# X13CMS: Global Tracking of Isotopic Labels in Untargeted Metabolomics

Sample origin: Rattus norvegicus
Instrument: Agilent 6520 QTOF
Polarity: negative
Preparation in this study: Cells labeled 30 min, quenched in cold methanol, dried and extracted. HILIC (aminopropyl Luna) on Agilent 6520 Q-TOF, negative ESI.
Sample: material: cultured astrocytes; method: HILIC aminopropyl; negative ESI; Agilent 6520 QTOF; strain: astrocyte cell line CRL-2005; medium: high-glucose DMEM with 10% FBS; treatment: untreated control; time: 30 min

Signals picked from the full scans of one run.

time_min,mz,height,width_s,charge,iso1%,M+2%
5.22,265.136,2.3e3,8,-,-,-
5.24,154.019,2.3e3,48,-,-,-
5.25,365.140,2.2e3,10,-,-,-
5.29,504.346,3.5e3,50,-,-,-
5.29,861.539,3.1e3,114,-,-,-
5.29,247.029,2.2e3,38,-,-,-
5.30,263.094,3.7e3,13,-,-,-
5.30,245.092,2.3e3,15,-,-,-
5.32,449.173,5.0e3,4,-,-,-
5.33,144.991,2.4e3,24,-,-,-
5.35,228.203,9.4e3,36,-,-,-
5.35,649.173,2.7e3,34,-,-,-
5.35,165.018,2.4e3,51,-,-,-
5.36,277.026,5.0e3,50,-,-,-
5.39,176.090,5.7e3,62,-,-,-
5.39,172.960,5.2e3,11,-,-,-
5.41,382.118,2.3e3,15,-,-,-
5.41,555.268,2.3e3,29,-,-,-
5.43,628.195,5.2e3,43,-,-,-
5.43,152.063,4.3e3,77,-,-,-
5.46,257.061,4.6e3,69,-,-,-
5.46,668.218,4.0e3,39,-,-,-
5.46,407.268,3.4e3,30,-,-,-
5.47,339.135,2.5e3,12,-,-,-
5.49,60.994,2.8e3,55,-,-,-
5.49,365.138,2.2e3,12,-,-,-
5.50,178.069,2.1e3,17,-,-,-
5.50,262.065,2.1e3,11,-,-,-
5.52,484.175,2.2e3,33,-,-,-
5.52,478.283,2.1e3,9,-,-,-
5.54,172.956,4.1e3,22,-,-,-
5.54,287.096,2.1e3,27,-,-,-
5.55,194.987,2.8e3,61,-,-,-
5.55,233.051,2.3e3,12,-,-,-
5.57,225.183,4.2e3,34,-,-,-
5.58,339.195,3.7e3,17,-,-,-
5.58,282.019,3.2e3,31,-,-,-
5.61,510.268,4.3e3,12,-,-,-
5.63,144.101,5.0e3,78,-,-,-
5.64,277.135,2.9e3,29,-,-,-
5.66,383.110,2.7e3,19,-,-,-
5.66,339.136,2.4e3,8,-,-,-
5.66,478.290,2.3e3,16,-,-,-
5.68,629.205,4.8e3,45,-,-,-
5.68,510.259,3.6e3,7,-,-,-
5.68,450.165,2.2e3,7,-,-,-
5.69,172.985,2.8e3,4,-,-,-
5.71,294.101,2.5e3,16,-,-,-
5.72,269.132,6.6e3,49,-,-,-
5.72,225.068,5.2e3,38,-,-,-
5.72,330.173,2.9e3,31,-,-,-
5.72,324.165,2.1e3,12,-,-,-
5.74,383.114,3.5e3,23,-,-,-
5.75,171.136,2.3e3,20,-,-,-
5.77,441.168,5.5e3,61,-,-,-
5.77,362.139,2.5e3,8,-,-,-
5.77,262.064,2.2e3,7,-,-,-
5.80,269.214,6.3e3,25,-,-,-
5.80,119.975,2.9e3,18,-,-,-
5.82,221.083,7.2e3,80,-,-,-
5.82,284.080,4.6e3,37,-,-,-
5.82,222.092,2.6e3,48,-,-,-
5.82,450.262,2.3e3,12,-,-,-
5.85,203.053,7.2e3,32,-,-,-
5.85,244.063,7.0e3,22,-,-,-
5.86,244.065,7.2e3,29,-,-,-
5.86,257.058,4.0e3,7,-,-,-
5.86,483.269,3.5e3,33,-,-,-
5.86,333.090,3.0e3,20,-,-,-
5.88,402.155,4.6e3,31,-,-,-
5.88,160.060,3.2e3,53,-,-,-
5.91,263.082,3.5e3,19,-,-,-
5.94,142.049,7.0e3,82,-,-,-
5.94,465.333,3.2e3,16,-,-,-
5.96,238.091,9.7e3,36,-,-,-
5.97,293.049,5.5e3,72,-,-,-
5.97,449.268,3.9e3,36,-,-,-
6.00,202.069,4.5e3,61,-,-,-
6.02,269.217,4.7e3,9,-,-,-
6.02,298.116,4.6e3,68,-,-,-
6.08,299.254,5.4e3,31,-,-,-
6.19,401.145,6.3e3,77,-,-,-
6.21,479.308,6.2e3,27,-,-,-
6.27,367.063,8.3e3,23,-,-,-
6.29,362.132,6.2e3,32,-,-,-
6.30,291.069,1.0e4,78,-,-,-
6.32,43.020,7.2e3,33,-,-,-
6.50,73.029,8.5e3,44,-,-,-
6.50,464.325,8.4e3,41,-,-,-
7.22,73.029,8.8e3,14,-,-,-
7.49,249.061,1.0e4,15,-,-,-
7.82,146.965,9.8e3,7,-,-,-
8.32,153.017,8.7e3,68,-,-,-
8.55,261.179,9.1e3,26,-,-,-
8.62,273.058,4.2e3,11,-,-,-
8.65,335.091,4.7e3,14,-,-,-
8.68,382.103,4.0e3,7,-,-,-
8.69,272.108,6.9e3,38,-,-,-
8.71,177.090,6.7e3,24,-,-,-
8.90,319.093,3.4e3,12,-,-,-
8.91,499.170,4.0e3,17,-,-,-
8.94,457.215,7.5e3,63,-,-,-
8.97,293.049,3.2e3,14,-,-,-
8.99,403.094,3.9e3,18,-,-,-
9.01,491.178,4.6e3,22,-,-,-
9.04,277.153,9.6e3,67,-,-,-
9.07,319.104,3.3e3,9,-,-,-
9.09,411.097,3.6e3,37,-,-,-
9.10,401.112,6.4e3,54,-,-,-
9.10,324.110,2.9e3,14,-,-,-
9.12,460.185,7.4e3,48,-,-,-
9.13,424.233,3.5e3,46,-,-,-
9.13,209.068,2.6e3,63,-,-,-
9.15,156.995,3.5e3,34,-,-,-
9.16,501.209,3.2e3,29,-,-,-
9.19,329.092,9.3e3,73,-,-,-
9.19,491.172,4.8e3,28,-,-,-
9.19,293.048,2.8e3,25,-,-,-
9.21,403.099,4.6e3,32,-,-,-
9.21,449.132,3.8e3,80,-,-,-
9.24,157.121,2.3e3,65,-,-,-
9.27,511.152,2.3e3,30,-,-,-
9.30,194.053,2.2e3,29,-,-,-
9.32,365.137,2.4e3,38,-,-,-
9.34,211.078,9.7e3,71,-,-,-
9.34,458.214,2.2e3,22,-,-,-
9.35,533.195,2.9e3,64,-,-,-
9.35,192.049,2.2e3,7,-,-,-
9.37,520.185,4.2e3,23,-,-,-
9.40,263.024,4.9e3,23,-,-,-
9.40,318.145,2.8e3,22,-,-,-
9.40,216.036,2.1e3,16,-,-,-
9.41,382.092,3.2e3,71,-,-,-
9.41,238.091,2.3e3,27,-,-,-
9.41,257.237,2.1e3,41,-,-,-
9.43,110.976,5.7e3,128,-,-,-
9.45,546.179,2.9e3,66,-,-,-
9.45,68.996,2.1e3,26,-,-,-
9.46,328.077,3.5e3,33,-,-,-
9.46,491.170,3.0e3,51,-,-,-
9.49,259.077,3.3e3,62,-,-,-
9.54,146.081,9.0e3,92,-,-,-
9.55,276.084,7.0e3,100,-,-,-
9.55,268.058,3.3e3,92,-,-,-
9.55,176.045,3.1e3,49,-,-,-
9.59,368.119,2.3e3,34,-,-,-
9.59,216.035,2.2e3,26,-,-,-
9.60,306.094,8.7e3,99,-,-,-
9.60,247.076,5.8e3,101,-,-,-
9.60,182.065,2.9e3,22,-,-,-
9.60,263.028,2.8e3,5,-,-,-
9.60,295.162,2.7e3,20,-,-,-
9.60,167.068,2.1e3,16,-,-,-
9.62,348.109,4.2e3,76,-,-,-
9.63,212.076,7.3e3,4,-,-,-
9.63,295.104,2.2e3,7,-,-,-
9.68,87.042,2.8e3,26,-,-,-
9.70,269.142,4.0e3,84,-,-,-
9.73,515.155,4.8e3,42,-,-,-
9.74,291.086,2.2e3,17,-,-,-
9.80,514.154,1.0e4,40,-,-,-
9.80,336.093,3.6e3,18,-,-,-
9.80,295.158,3.2e3,19,-,-,-
9.80,521.172,2.2e3,16,-,-,-
9.82,336.097,4.0e3,42,-,-,-
9.82,302.148,2.3e3,10,-,-,-
9.85,256.116,2.8e3,34,-,-,-
9.85,416.164,2.2e3,27,-,-,-
9.87,318.133,2.4e3,18,-,-,-
9.88,696.213,2.8e3,61,-,-,-
9.90,520.170,5.0e3,38,-,-,-
9.90,299.103,3.6e3,13,-,-,-
9.91,391.137,2.6e3,14,-,-,-
9.91,517.172,2.2e3,32,-,-,-
9.93,211.072,3.8e3,31,-,-,-
9.93,703.209,2.6e3,37,-,-,-
9.95,491.167,2.8e3,8,-,-,-
9.96,493.190,4.6e3,84,-,-,-
9.96,641.206,3.6e3,30,-,-,-
9.96,663.196,2.4e3,29,-,-,-
9.96,263.131,2.1e3,16,-,-,-
9.98,516.153,6.4e3,67,-,-,-
9.98,98.025,3.5e3,67,-,-,-
9.98,291.090,2.2e3,14,-,-,-
9.99,638.211,6.2e3,31,1,53,-
9.99,547.193,2.9e3,101,-,-,-
9.99,521.172,2.2e3,29,-,-,-
10.01,446.167,4.3e3,49,-,-,-
10.01,697.208,2.5e3,38,-,-,-
10.01,176.049,2.1e3,5,-,-,-
10.02,510.150,5.9e3,87,-,-,-
10.02,824.267,3.4e3,34,-,-,-
10.04,619.215,3.4e3,36,-,-,-
10.05,499.288,7.4e3,72,-,-,-
10.05,233.091,7.4e3,89,-,-,-
10.05,682.231,2.6e3,48,-,-,-
10.07,299.101,3.2e3,22,-,-,-
10.07,511.152,2.5e3,20,-,-,-
10.10,520.175,4.5e3,24,-,-,-
10.10,618.228,2.4e3,22,-,-,-
10.10,321.083,2.2e3,7,-,-,-
10.12,279.079,6.4e3,43,-,-,-
10.12,681.227,5.8e3,58,-,-,-
10.12,230.136,4.6e3,76,-,-,-
10.12,517.165,2.3e3,9,-,-,-
10.18,500.286,2.7e3,45,-,-,-
10.23,91.054,3.5e3,83,-,-,-
10.23,343.141,3.0e3,23,-,-,-
10.23,233.143,3.0e3,36,-,-,-
10.23,459.151,2.5e3,21,-,-,-
10.24,338.036,3.1e3,79,-,-,-
10.24,401.116,2.8e3,9,-,-,-
10.26,103.055,8.3e3,74,-,-,-
10.27,387.139,4.0e3,82,-,-,-
10.29,391.135,3.7e3,35,-,-,-
10.29,348.108,3.4e3,49,-,-,-
10.30,302.145,2.3e3,10,-,-,-
10.32,460.171,2.6e3,21,-,-,-
10.34,433.133,6.6e3,83,-,-,-
10.34,445.135,4.2e3,84,-,-,-
10.35,476.174,5.4e3,96,-,-,-
10.35,211.070,3.2e3,8,-,-,-
10.35,554.172,2.7e3,30,-,-,-
10.37,204.063,5.4e3,96,-,-,-
10.37,553.175,4.2e3,82,-,-,-
10.37,701.155,2.4e3,11,-,-,-
10.38,367.110,9.1e3,84,-,-,-
10.38,538.187,7.7e3,56,1,36,-
10.38,330.129,4.6e3,6,-,-,-
10.40,248.069,2.4e3,63,-,-,-
10.41,263.135,4.4e3,40,-,-,-
10.41,353.136,3.7e3,74,-,-,-
10.43,262.052,4.6e3,99,-,-,-
10.45,390.155,7.3e3,72,-,-,-
10.45,281.147,6.3e3,67,-,-,-
10.46,244.053,2.4e3,10,-,-,-
10.46,121.033,2.3e3,100,-,-,-
10.48,318.131,2.5e3,9,-,-,-
10.49,350.152,9.7e3,79,-,-,-
10.51,348.106,3.2e3,9,-,-,-
10.51,391.141,3.1e3,7,-,-,-
10.54,302.149,3.1e3,12,-,-,-
10.57,558.116,8.0e3,31,1,34,-
10.57,259.074,3.5e3,42,-,-,-
10.59,304.133,4.1e3,84,-,-,-
10.60,245.094,5.9e3,58,-,-,-
10.60,504.180,2.7e3,28,-,-,-
10.62,362.107,2.7e3,43,-,-,-
10.63,343.149,3.3e3,45,-,-,-
10.65,522.162,2.4e3,20,-,-,-
10.68,334.111,3.7e3,9,-,-,-
10.68,313.122,3.3e3,41,-,-,-
10.70,336.109,3.7e3,46,-,-,-
10.71,259.070,3.1e3,14,-,-,-
10.73,268.061,2.2e3,8,-,-,-
10.74,374.099,2.6e3,7,-,-,-
10.76,393.038,4.0e3,44,-,-,-
10.76,153.017,2.2e3,34,-,-,-
10.77,319.092,4.1e3,8,-,-,-
10.77,204.069,3.9e3,7,-,-,-
10.77,261.983,2.9e3,47,-,-,-
10.77,513.175,2.7e3,32,-,-,-
10.77,524.113,2.1e3,34,-,-,-
10.79,409.214,3.7e3,83,-,-,-
10.80,261.121,3.8e3,43,-,-,-
10.84,290.068,2.7e3,7,-,-,-
10.84,228.082,2.2e3,22,-,-,-
10.85,244.037,5.5e3,15,-,-,-
10.85,381.101,2.2e3,38,-,-,-
10.88,321.078,2.4e3,60,-,-,-
10.90,290.066,2.7e3,28,-,-,-
10.90,361.122,2.4e3,48,-,-,-
10.93,224.068,2.5e3,16,-,-,-
10.95,295.142,2.4e3,8,-,-,-
10.95,146.966,2.3e3,33,-,-,-
10.95,351.210,2.1e3,10,-,-,-
10.96,214.054,3.0e3,34,-,-,-
10.98,262.052,2.2e3,8,-,-,-
11.01,118.074,9.5e3,119,-,-,-
11.01,210.073,3.4e3,51,-,-,-
11.04,213.061,3.6e3,9,-,-,-
11.04,470.171,2.1e3,42,-,-,-
11.05,123.047,2.3e3,38,-,-,-
11.05,289.100,2.2e3,10,-,-,-
11.05,265.121,2.2e3,21,-,-,-
11.05,281.134,2.2e3,8,-,-,-
11.07,230.045,9.5e3,66,-,-,-
11.10,299.091,3.5e3,8,-,-,-
11.10,269.243,2.2e3,24,-,-,-
11.12,75.009,2.7e3,58,-,-,-
11.13,312.134,2.3e3,7,-,-,-
11.15,274.059,6.0e3,181,-,-,-
11.16,350.088,5.9e3,151,-,-,-
11.16,103.004,3.2e3,46,-,-,-
11.16,272.087,2.9e3,20,-,-,-
11.18,214.056,2.7e3,9,-,-,-
11.20,302.151,5.2e3,83,-,-,-
11.20,156.063,3.4e3,83,-,-,-
11.21,299.085,4.4e3,6,-,-,-
11.23,233.149,5.2e3,70,-,-,-
11.23,213.062,3.9e3,82,-,-,-
11.23,302.095,3.2e3,103,-,-,-
11.24,318.118,6.7e3,61,-,-,-
11.24,224.065,3.8e3,42,-,-,-
11.24,295.139,3.2e3,76,-,-,-
11.24,288.097,2.5e3,35,-,-,-
11.29,331.104,2.4e3,111,-,-,-
11.29,428.174,2.3e3,45,-,-,-
11.32,115.073,4.6e3,67,-,-,-
11.32,188.034,2.8e3,71,-,-,-
11.34,320.155,3.2e3,9,-,-,-
11.34,209.069,2.4e3,110,-,-,-
11.38,312.133,2.8e3,10,-,-,-
11.40,312.130,2.8e3,82,-,-,-
11.43,269.124,8.6e3,144,-,-,-
11.45,531.179,2.4e3,96,-,-,-
11.48,372.090,3.6e3,7,-,-,-
11.48,288.092,2.8e3,9,-,-,-
11.49,248.068,2.1e3,15,-,-,-
11.51,214.053,3.0e3,68,-,-,-
11.51,265.120,2.6e3,56,-,-,-
11.52,335.140,7.9e3,4,-,-,-
11.52,343.146,3.8e3,78,-,-,-
11.54,340.122,2.2e3,28,-,-,-
11.54,472.164,2.1e3,14,-,-,-
11.59,442.164,5.8e3,74,1,40,-
11.60,157.121,3.2e3,167,-,-,-
11.63,319.078,6.7e3,91,-,-,-
11.63,303.124,4.4e3,6,-,-,-
11.65,92.034,5.3e3,284,-,-,-
11.65,303.127,4.1e3,6,-,-,-
11.65,358.131,2.4e3,34,-,-,-
11.68,320.158,5.2e3,57,-,-,-
11.68,217.040,4.1e3,17,-,-,-
11.73,244.032,1.0e4,94,-,-,-
11.73,288.085,4.6e3,43,-,-,-
11.73,346.137,2.3e3,9,-,-,-
11.73,313.123,2.1e3,57,-,-,-
11.74,284.111,4.6e3,48,-,-,-
11.74,340.123,2.3e3,39,-,-,-
11.74,443.163,2.3e3,8,-,-,-
11.76,327.119,2.2e3,8,-,-,-
11.77,303.123,3.7e3,45,-,-,-
11.77,323.101,3.0e3,53,-,-,-
11.79,527.164,3.4e3,77,-,-,-
11.82,315.093,3.8e3,64,-,-,-
11.82,177.042,2.2e3,8,-,-,-
11.84,361.113,4.0e3,70,-,-,-
11.84,246.070,2.2e3,6,-,-,-
11.85,375.119,3.4e3,67,-,-,-
11.85,515.187,2.9e3,59,-,-,-
11.87,368.158,3.2e3,71,-,-,-
11.87,339.118,3.1e3,30,-,-,-
11.87,327.123,2.2e3,8,-,-,-
11.87,266.101,2.2e3,28,-,-,-
11.90,586.221,2.6e3,55,-,-,-
11.91,640.250,4.1e3,106,1,40,-
11.91,353.135,2.8e3,87,-,-,-
11.91,545.228,2.5e3,25,-,-,-
11.93,100.040,5.4e3,102,-,-,-
11.93,315.168,2.2e3,38,-,-,-
11.95,405.126,5.5e3,119,-,-,-
11.95,245.097,2.3e3,22,-,-,-
11.96,445.130,2.9e3,42,-,-,-
11.96,300.080,2.6e3,20,-,-,-
11.96,142.064,2.1e3,54,-,-,-
11.96,327.120,2.1e3,7,-,-,-
11.98,416.151,2.4e3,59,-,-,-
11.99,727.354,4.8e3,70,-,-,-
11.99,284.110,4.3e3,13,-,-,-
11.99,194.054,2.4e3,65,-,-,-
11.99,533.187,2.4e3,44,-,-,-
12.01,560.219,8.5e3,49,1,44,-
12.01,713.269,5.1e3,56,-,-,-
12.01,443.163,2.2e3,8,-,-,-
12.02,352.130,8.5e3,51,-,-,-
12.02,201.102,3.4e3,26,-,-,-
12.02,243.169,2.7e3,88,-,-,-
12.02,302.148,2.2e3,5,-,-,-
12.04,582.202,4.9e3,55,1,43,-
12.04,217.047,4.9e3,19,-,-,-
12.04,691.287,4.8e3,49,-,-,-
12.04,408.173,4.7e3,43,-,-,-
12.04,352.066,3.3e3,38,1,32,-
12.06,357.134,7.6e3,84,-,-,-
12.06,389.162,4.5e3,66,-,-,-
12.06,385.149,4.4e3,59,-,-,-
12.06,822.355,2.4e3,45,-,-,-
12.06,245.027,2.1e3,38,-,-,-
12.07,844.337,3.3e3,58,-,-,-
12.07,341.114,2.2e3,67,-,-,-
12.07,596.285,2.2e3,72,-,-,-
12.09,281.088,2.8e3,42,-,-,-
12.09,246.072,2.4e3,12,-,-,-
12.10,459.141,6.3e3,47,-,-,-
12.10,749.336,4.3e3,96,-,-,-
12.10,302.150,2.6e3,22,-,-,-
12.12,205.086,5.7e3,66,-,-,-
12.12,488.180,5.2e3,126,-,-,-
12.12,217.051,4.6e3,11,-,-,-
